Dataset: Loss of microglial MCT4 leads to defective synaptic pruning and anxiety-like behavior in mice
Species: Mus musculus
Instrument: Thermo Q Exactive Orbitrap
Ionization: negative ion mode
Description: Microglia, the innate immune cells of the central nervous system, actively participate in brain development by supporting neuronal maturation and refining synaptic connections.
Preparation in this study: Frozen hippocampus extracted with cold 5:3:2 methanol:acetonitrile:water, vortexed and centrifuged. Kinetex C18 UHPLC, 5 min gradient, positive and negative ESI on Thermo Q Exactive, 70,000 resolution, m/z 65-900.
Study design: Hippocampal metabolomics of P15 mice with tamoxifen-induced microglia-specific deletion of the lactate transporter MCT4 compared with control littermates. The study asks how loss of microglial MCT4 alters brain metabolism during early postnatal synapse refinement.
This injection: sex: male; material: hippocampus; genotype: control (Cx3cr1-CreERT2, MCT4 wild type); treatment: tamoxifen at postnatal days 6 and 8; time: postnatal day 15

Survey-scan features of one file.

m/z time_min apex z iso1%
478.293 1.82 1.1e4 - -
162.018 1.82 1.1e4 - -
424.004 1.82 1.1e4 - -
408.990 1.82 1.1e4 - -
180.939 1.82 1.1e4 - -
193.962 1.82 9.2e3 - -
236.991 1.82 8.8e3 - -
289.084 1.82 8.1e3 - -
391.017 1.82 7.6e3 - -
222.955 1.82 9.9e4 - -
383.051 1.82 9.1e4 1 19
324.044 1.82 9.0e4 - -
206.944 1.82 8.6e4 - -
160.938 1.82 8.6e4 - -
323.030 1.82 6.7e4 - -
342.998 1.82 6.5e4 - -
257.924 1.82 6.0e4 - -
397.066 1.82 6.0e4 1 19
357.013 1.82 5.5e4 1 21
346.960 1.82 5.2e4 - -
208.105 1.82 5.0e4 - -
271.940 1.82 4.8e4 - -
338.659 1.82 4.6e4 - -
206.979 1.82 4.5e4 - -
360.976 1.82 4.3e4 - -
281.088 1.82 4.2e4 - -
270.975 1.82 4.1e4 - -
162.933 1.82 3.6e4 - -
310.029 1.82 3.5e4 - -
295.137 1.82 3.1e4 - -
318.929 1.82 3.0e4 - -
365.931 1.82 2.9e4 - -
146.922 1.82 2.8e4 - -
130.963 1.82 2.7e4 - -
227.165 1.82 2.5e4 - -
374.992 1.82 2.5e4 - -
343.997 1.82 2.5e4 - -
350.918 1.82 2.5e4 - -
364.933 1.82 2.5e4 - -
379.947 1.82 2.4e4 - -
321.068 1.82 2.4e4 - -
351.915 1.82 2.3e4 - -
178.942 1.82 2.2e4 - -
164.926 1.82 2.1e4 - -
151.951 1.82 2.1e4 - -
178.948 1.82 2.0e4 - -
393.962 1.82 2.0e4 - -
238.097 1.82 2.0e4 - -
485.974 1.82 1.8e4 - -
242.985 1.82 1.8e4 - -
336.902 1.82 1.7e4 - -
215.092 1.82 1.7e4 - -
162.953 1.82 1.7e4 - -
344.997 1.82 1.6e4 - -
303.961 1.82 1.5e4 - -
211.127 1.82 1.4e4 - -
275.929 1.82 1.4e4 - -
471.958 1.82 1.4e4 - -
147.920 1.82 1.3e4 - -
298.011 1.82 1.3e4 - -
192.958 1.82 1.3e4 - -
331.972 1.82 1.3e4 - -
552.330 1.82 1.2e4 - -
392.965 1.82 1.2e4 - -
304.914 1.82 1.2e4 - -
484.975 1.82 1.1e4 - -
175.951 1.82 1.1e4 - -
498.992 1.82 1.1e4 - -
240.968 1.82 1.1e4 - -
470.960 1.82 1.0e4 - -
499.990 1.82 1.0e4 - -
302.963 1.82 9.8e3 - -
375.041 1.82 9.7e3 - -
246.886 1.82 9.7e3 - -
161.936 1.82 9.4e3 - -
123.044 1.82 9.2e3 - -
304.950 1.82 8.9e3 - -
352.913 1.82 8.8e3 - -
176.969 1.83 5.4e4 - -
149.936 1.83 4.7e4 - -
193.926 1.83 4.4e4 - -
332.945 1.83 3.6e4 - -
208.939 1.83 3.2e4 - -
337.900 1.83 2.2e4 - -
378.949 1.83 1.7e4 - -
224.952 1.83 1.2e4 - -
194.923 1.83 9.1e3 - -
283.137 1.84 4.0e4 - -
174.055 1.84 3.8e4 - -
90.932 1.84 3.8e4 - -
135.044 1.84 2.8e4 - -
89.924 1.84 2.4e4 - -
106.927 1.84 2.1e4 - -
178.965 1.84 1.9e4 - -
91.920 1.84 1.2e4 - -
153.922 1.84 8.4e3 - -
167.070 1.84 6.6e3 - -
351.217 1.84 1.1e5 - -
74.988 1.84 1.2e4 - -
538.315 1.84 1.1e4 - -
